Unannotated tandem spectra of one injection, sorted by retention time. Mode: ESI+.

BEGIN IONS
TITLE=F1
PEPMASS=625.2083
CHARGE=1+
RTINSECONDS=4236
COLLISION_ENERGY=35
215.174 3
299.173 42
309.110 5
311.236 7
327.024 3
351.235 48
362.877 3
443.285 4
459.228 7
469.212 10
477.218 18
487.115 100
489.336 9
549.307 4
562.744 5
589.267 6
597.626 4
607.249 34
END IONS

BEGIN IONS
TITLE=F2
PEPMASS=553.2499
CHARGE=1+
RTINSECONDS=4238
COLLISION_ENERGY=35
373.427 4
405.248 100
423.169 10
477.173 17
535.336 10
END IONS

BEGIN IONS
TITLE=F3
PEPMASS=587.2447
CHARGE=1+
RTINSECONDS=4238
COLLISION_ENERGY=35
283.292 9
305.163 19
369.212 7
377.401 7
387.251 7
404.239 11
405.224 100
406.318 16
513.296 8
514.339 11
515.434 8
525.421 7
543.459 12
559.370 17
568.314 7
569.344 33
571.402 9
572.330 11
END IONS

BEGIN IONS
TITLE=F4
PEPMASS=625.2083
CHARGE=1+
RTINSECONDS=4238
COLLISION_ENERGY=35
215.050 4
299.197 48
309.282 6
311.253 5
327.052 6
351.259 53
443.163 3
459.240 4
469.297 8
477.368 12
487.176 100
489.255 9
495.328 4
589.239 3
606.592 4
607.228 24
END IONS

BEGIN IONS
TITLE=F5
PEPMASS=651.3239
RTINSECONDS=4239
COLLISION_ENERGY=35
223.106 5
271.094 100
277.155 3
317.097 4
329.149 6
341.349 6
373.315 25
417.350 8
433.237 3
503.455 12
519.232 77
521.294 56
565.242 4
575.375 4
632.889 5
633.549 4
END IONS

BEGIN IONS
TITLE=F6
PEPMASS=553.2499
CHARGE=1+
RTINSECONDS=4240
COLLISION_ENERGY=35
373.319 4
374.281 6
405.285 29
406.276 100
407.265 53
423.157 4
424.139 13
425.277 5
477.469 6
478.238 24
479.271 16
536.303 23
537.393 13
END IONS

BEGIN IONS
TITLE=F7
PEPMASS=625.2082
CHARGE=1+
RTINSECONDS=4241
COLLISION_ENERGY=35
299.153 46
309.210 13
311.157 6
327.224 5
351.218 49
425.182 4
443.273 5
457.299 5
459.133 5
469.175 14
477.511 9
487.155 100
489.337 10
505.048 3
589.242 10
607.333 27
END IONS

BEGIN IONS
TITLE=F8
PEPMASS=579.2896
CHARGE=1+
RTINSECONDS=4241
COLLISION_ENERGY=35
168.968 7
207.035 7
209.042 25
223.063 8
235.102 10
239.099 10
257.127 26
263.202 8
297.197 8
311.064 7
325.265 7
326.303 10
359.224 100
449.289 61
560.491 9
561.427 22
569.243 13
570.084 11
END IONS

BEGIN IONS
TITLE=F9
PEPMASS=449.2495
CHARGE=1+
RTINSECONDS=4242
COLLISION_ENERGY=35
168.947 8
177.133 4
209.110 17
245.220 3
257.071 14
297.231 4
311.204 4
313.381 15
359.199 100
361.318 8
413.335 9
431.211 22
END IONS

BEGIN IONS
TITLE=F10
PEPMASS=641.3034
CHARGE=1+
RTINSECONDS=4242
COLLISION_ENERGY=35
404.352 6
405.273 100
423.137 4
623.252 4
END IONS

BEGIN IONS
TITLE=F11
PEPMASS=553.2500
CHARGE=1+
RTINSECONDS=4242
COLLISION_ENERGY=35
373.267 7
374.292 10
405.364 29
406.324 100
407.306 41
423.250 5
424.195 13
425.237 5
478.143 46
479.324 17
536.313 41
537.328 15
END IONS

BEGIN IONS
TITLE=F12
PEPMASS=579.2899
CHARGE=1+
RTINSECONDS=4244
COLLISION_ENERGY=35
168.977 6
207.009 5
209.123 16
221.085 8
234.976 9
239.047 7
251.105 6
257.136 19
297.064 9
311.076 6
325.229 6
326.371 7
327.322 7
359.183 100
449.182 72
560.710 7
561.388 10
569.533 18
END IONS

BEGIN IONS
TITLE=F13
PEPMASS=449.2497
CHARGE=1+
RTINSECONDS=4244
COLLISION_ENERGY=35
177.003 4
195.077 4
209.080 16
221.126 5
223.046 3
257.064 9
297.182 4
313.290 9
317.238 4
327.243 4
359.253 100
361.072 6
385.212 5
413.363 10
431.258 20
END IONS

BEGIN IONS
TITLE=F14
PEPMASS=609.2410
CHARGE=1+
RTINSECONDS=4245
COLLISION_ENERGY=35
505.297 7
533.134 100
591.291 9
END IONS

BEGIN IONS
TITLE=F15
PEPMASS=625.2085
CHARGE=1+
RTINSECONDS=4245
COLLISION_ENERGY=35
299.087 34
300.188 36
309.143 9
351.219 61
352.259 21
404.300 14
405.152 11
469.318 10
470.096 11
477.342 38
487.101 95
488.236 100
489.149 15
512.586 8
552.106 9
590.358 15
607.470 21
608.333 38
END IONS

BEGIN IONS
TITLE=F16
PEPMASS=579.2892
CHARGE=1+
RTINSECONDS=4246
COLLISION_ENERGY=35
169.021 9
209.081 16
221.055 8
223.121 8
235.079 8
239.124 10
257.105 25
297.124 11
311.207 8
325.214 11
326.279 13
359.200 100
448.699 19
449.315 50
560.786 10
561.454 20
569.276 17
570.009 12
END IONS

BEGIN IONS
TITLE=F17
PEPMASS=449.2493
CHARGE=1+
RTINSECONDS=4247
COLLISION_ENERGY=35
169.039 4
177.101 6
209.139 13
235.036 4
248.997 4
257.094 11
263.095 4
297.199 8
311.159 10
313.354 16
317.330 5
359.172 100
361.302 9
375.399 3
381.167 4
403.314 6
413.283 14
431.355 22
END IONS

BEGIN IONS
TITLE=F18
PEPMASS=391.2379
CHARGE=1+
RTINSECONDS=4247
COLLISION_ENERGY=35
114.942 5
130.951 24
143.004 15
148.974 8
160.034 6
161.072 100
185.016 28
261.096 11
341.259 6
355.309 4
373.326 33
END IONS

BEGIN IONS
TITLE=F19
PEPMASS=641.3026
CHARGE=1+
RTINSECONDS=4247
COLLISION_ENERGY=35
331.218 4
405.247 100
511.225 12
565.439 4
623.451 5
END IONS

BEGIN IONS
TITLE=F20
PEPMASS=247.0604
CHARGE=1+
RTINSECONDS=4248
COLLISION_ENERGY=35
217.014 3
231.998 100
END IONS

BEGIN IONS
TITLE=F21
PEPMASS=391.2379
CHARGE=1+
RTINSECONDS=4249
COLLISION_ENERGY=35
115.019 6
130.961 25
143.001 16
148.976 9
160.021 6
161.060 100
184.984 26
261.291 5
341.311 6
373.159 27
END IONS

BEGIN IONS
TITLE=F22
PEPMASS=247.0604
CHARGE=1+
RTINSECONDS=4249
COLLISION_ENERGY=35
217.027 3
231.378 5
232.026 100
END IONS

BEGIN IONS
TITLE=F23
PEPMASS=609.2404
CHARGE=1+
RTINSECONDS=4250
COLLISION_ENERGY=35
505.174 8
533.138 100
591.143 12
END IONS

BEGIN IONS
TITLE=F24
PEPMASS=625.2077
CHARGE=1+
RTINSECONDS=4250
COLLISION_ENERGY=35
299.228 48
300.321 12
351.196 37
352.165 28
470.217 12
472.866 11
477.309 57
478.259 14
487.276 75
488.207 67
495.357 10
511.726 15
514.279 10
561.060 11
590.403 24
603.814 13
607.293 54
608.307 100
END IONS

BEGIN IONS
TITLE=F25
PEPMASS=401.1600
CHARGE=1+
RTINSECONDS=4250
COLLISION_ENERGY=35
383.221 100
END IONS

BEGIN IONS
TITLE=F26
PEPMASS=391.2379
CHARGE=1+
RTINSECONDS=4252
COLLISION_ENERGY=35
114.970 4
130.931 23
142.909 13
149.003 5
160.947 100
185.054 25
373.169 18
END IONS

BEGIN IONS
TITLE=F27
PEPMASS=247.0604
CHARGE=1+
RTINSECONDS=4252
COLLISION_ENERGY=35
217.076 3
231.404 4
232.027 100
END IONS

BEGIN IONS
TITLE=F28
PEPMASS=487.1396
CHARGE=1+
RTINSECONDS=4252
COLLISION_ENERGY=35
469.201 100
END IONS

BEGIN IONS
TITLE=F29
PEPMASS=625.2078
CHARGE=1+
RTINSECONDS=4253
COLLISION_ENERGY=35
299.250 13
343.837 12
351.221 16
352.115 30
403.484 12
404.201 21
443.216 16
469.495 10
477.370 100
478.294 38
487.031 36
488.229 72
593.258 11
607.543 44
608.368 54
616.674 12
617.462 12
619.084 17
END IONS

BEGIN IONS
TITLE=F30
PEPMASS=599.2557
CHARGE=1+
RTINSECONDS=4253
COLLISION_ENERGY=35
259.132 3
437.314 3
469.316 5
491.276 4
523.416 13
549.462 3
555.296 4
567.321 100
581.338 7
END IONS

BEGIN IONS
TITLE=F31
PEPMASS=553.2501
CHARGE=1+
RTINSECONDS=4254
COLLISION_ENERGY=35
373.315 13
405.293 100
406.283 12
423.155 14
477.217 42
478.286 4
535.325 34
536.314 8
END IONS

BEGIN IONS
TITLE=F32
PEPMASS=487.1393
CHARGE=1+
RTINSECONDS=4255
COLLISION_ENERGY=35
469.295 100
END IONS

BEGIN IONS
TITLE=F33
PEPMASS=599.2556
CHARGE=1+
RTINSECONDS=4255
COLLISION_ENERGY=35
451.244 3
469.356 3
491.243 5
523.186 15
549.297 3
555.369 4
567.277 100
581.353 6
END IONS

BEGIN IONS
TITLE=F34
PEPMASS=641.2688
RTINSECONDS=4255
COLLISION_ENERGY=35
313.290 5
331.205 19
405.351 24
493.182 16
510.343 6
511.244 100
565.367 31
622.589 4
623.392 18
END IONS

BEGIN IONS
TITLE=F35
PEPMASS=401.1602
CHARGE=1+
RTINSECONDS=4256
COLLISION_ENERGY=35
383.234 100
END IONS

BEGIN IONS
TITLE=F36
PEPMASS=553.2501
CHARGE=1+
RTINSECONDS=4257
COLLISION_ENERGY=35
373.278 9
405.274 100
406.283 14
423.084 13
477.249 29
478.272 4
535.338 25
536.393 6
END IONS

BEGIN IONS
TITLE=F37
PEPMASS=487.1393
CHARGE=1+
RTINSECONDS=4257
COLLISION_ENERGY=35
469.209 100
END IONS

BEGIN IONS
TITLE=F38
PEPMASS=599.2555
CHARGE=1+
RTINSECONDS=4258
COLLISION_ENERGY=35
469.212 4
491.248 4
523.289 13
549.332 3
567.309 100
581.411 7
END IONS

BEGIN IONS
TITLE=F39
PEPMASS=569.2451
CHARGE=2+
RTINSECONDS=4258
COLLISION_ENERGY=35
259.208 5
311.051 15
389.185 7
397.481 9
421.386 7
492.160 20
493.254 8
495.102 23
504.118 27
522.372 12
531.112 29
550.459 10
551.337 26
560.072 100
707.254 11
809.521 7
826.617 9
827.583 37
END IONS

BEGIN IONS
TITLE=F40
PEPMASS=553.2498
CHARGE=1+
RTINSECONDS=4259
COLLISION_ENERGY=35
373.273 8
404.399 11
405.274 100
423.164 9
477.266 23
534.594 3
535.362 16
END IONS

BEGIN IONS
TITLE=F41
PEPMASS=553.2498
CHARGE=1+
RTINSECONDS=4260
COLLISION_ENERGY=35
373.297 7
405.297 100
406.253 18
423.106 15
477.271 25
478.377 4
535.276 19
536.295 5
END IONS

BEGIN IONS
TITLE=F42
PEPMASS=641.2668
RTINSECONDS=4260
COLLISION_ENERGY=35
313.369 5
331.157 18
405.267 7
493.136 13
511.197 100
565.351 29
622.727 4
623.411 19
END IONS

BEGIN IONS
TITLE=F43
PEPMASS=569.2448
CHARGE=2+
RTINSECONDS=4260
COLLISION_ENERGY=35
311.185 27
397.438 23
403.243 16
491.629 22
492.309 20
495.142 37
503.493 15
504.364 36
522.356 15
531.197 45
537.489 13
550.538 19
551.358 42
559.749 55
560.372 100
707.553 15
826.989 21
827.613 53
END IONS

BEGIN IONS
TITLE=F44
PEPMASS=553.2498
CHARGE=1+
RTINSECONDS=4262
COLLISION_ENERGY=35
373.300 6
405.304 100
423.111 10
477.291 19
535.331 12
END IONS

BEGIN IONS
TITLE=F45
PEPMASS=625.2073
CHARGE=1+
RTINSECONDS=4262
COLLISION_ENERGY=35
351.024 5
441.379 7
443.255 4
449.796 7
457.430 5
458.472 4
475.295 5
477.327 19
487.301 61
496.456 8
501.843 11
535.171 5
560.480 7
562.034 4
563.908 5
593.467 10
602.829 4
607.294 100
END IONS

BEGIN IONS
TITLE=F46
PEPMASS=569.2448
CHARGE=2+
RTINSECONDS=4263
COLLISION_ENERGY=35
311.055 17
355.086 8
397.456 18
431.200 10
491.693 8
492.391 15
493.279 9
495.200 29
504.152 25
522.270 19
531.203 31
534.487 8
550.385 10
551.364 25
560.194 100
707.324 10
809.522 8
827.497 53
END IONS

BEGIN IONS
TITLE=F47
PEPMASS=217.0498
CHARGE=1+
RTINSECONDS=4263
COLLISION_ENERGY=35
161.052 7
172.980 13
188.930 36
202.001 100
END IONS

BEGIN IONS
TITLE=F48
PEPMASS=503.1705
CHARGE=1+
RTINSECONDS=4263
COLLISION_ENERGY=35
281.164 21
351.203 26
364.868 24
383.147 100
401.808 17
411.385 16
413.303 52
431.183 15
438.531 60
442.443 29
443.503 22
445.419 17
453.483 24
457.382 68
464.892 26
471.417 19
485.323 66
486.412 14
END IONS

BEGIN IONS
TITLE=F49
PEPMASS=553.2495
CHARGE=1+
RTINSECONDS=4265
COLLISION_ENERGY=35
373.406 4
404.262 9
405.275 100
423.170 11
476.817 5
477.448 12
534.839 4
535.498 6
END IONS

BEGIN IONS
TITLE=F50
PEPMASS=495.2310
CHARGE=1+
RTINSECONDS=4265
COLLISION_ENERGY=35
219.100 31
243.220 10
253.019 9
275.182 4
365.088 100
477.193 14
END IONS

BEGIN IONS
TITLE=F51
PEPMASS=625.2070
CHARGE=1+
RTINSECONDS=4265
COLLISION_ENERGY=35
311.056 12
319.321 10
350.955 14
381.439 10
445.197 11
458.871 14
469.518 11
477.349 100
487.253 47
505.440 22
579.236 20
586.756 15
588.974 13
591.419 11
594.841 11
606.326 24
607.266 67
616.512 17
END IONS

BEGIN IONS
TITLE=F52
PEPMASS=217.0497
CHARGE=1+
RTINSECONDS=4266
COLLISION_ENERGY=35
160.959 5
172.989 15
189.083 22
201.969 100
END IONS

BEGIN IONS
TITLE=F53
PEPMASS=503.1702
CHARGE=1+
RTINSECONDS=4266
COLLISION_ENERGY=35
213.044 15
235.246 28
245.240 13
271.089 12
307.331 13
322.678 13
364.276 26
383.091 100
387.359 24
392.137 12
439.523 13
441.223 12
457.368 15
459.285 19
471.454 23
475.557 25
479.838 15
485.410 61
END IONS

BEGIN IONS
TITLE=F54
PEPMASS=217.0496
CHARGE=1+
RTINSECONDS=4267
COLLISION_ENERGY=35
160.940 4
172.967 14
188.950 19
201.965 100
END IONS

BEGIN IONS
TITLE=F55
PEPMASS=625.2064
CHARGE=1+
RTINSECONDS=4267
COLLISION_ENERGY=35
349.030 10
363.247 18
476.144 11
477.389 41
478.411 9
487.035 18
495.373 10
500.851 11
505.270 21
537.429 8
562.344 12
563.470 10
564.568 10
579.392 35
581.472 13
593.212 8
606.414 17
607.474 100
END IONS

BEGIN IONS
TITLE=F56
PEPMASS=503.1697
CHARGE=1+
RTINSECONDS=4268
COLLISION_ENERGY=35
167.107 15
205.033 14
219.783 28
313.242 17
322.373 22
351.262 13
368.365 22
382.854 90
397.444 18
421.146 28
422.291 21
438.340 16
439.295 35
471.569 16
484.322 15
485.402 100
486.522 16
494.045 29
END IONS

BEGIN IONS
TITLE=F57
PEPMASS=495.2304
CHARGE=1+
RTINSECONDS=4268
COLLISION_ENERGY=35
172.947 5
219.074 43
220.118 8
243.122 8
244.195 7
253.079 16
254.081 4
275.182 5
276.191 4
365.145 100
366.132 68
373.404 3
431.083 4
477.300 10
478.253 12
END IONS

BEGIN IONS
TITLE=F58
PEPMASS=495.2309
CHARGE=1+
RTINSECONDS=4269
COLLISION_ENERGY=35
172.936 3
219.049 28
243.178 12
253.158 11
275.241 8
365.118 100
477.186 17
END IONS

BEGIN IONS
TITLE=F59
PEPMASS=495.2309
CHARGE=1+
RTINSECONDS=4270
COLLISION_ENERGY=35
173.028 3
219.139 35
220.128 5
243.196 7
244.138 4
253.058 15
275.184 6
365.152 100
366.134 49
477.317 11
478.277 8
END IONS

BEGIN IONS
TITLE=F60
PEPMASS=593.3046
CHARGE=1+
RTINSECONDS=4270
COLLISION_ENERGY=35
177.038 8
183.012 8
191.071 19
203.148 6
205.135 8
219.095 22
221.148 7
223.075 16
251.149 18
253.101 6
259.006 20
271.107 50
331.289 6
341.177 52
373.215 100
389.231 11
463.167 98
575.317 19
END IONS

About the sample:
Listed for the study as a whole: Petroselinum crispum, blank sample
Acquired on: LTQ-FT (Thermo Fisher Scientific)
Run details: treatment: cultivation shelf grown, 15N labeled; organism: Petroselinum crispum; tissue: root
Dataset: LC-MS analysis of parsley
Repository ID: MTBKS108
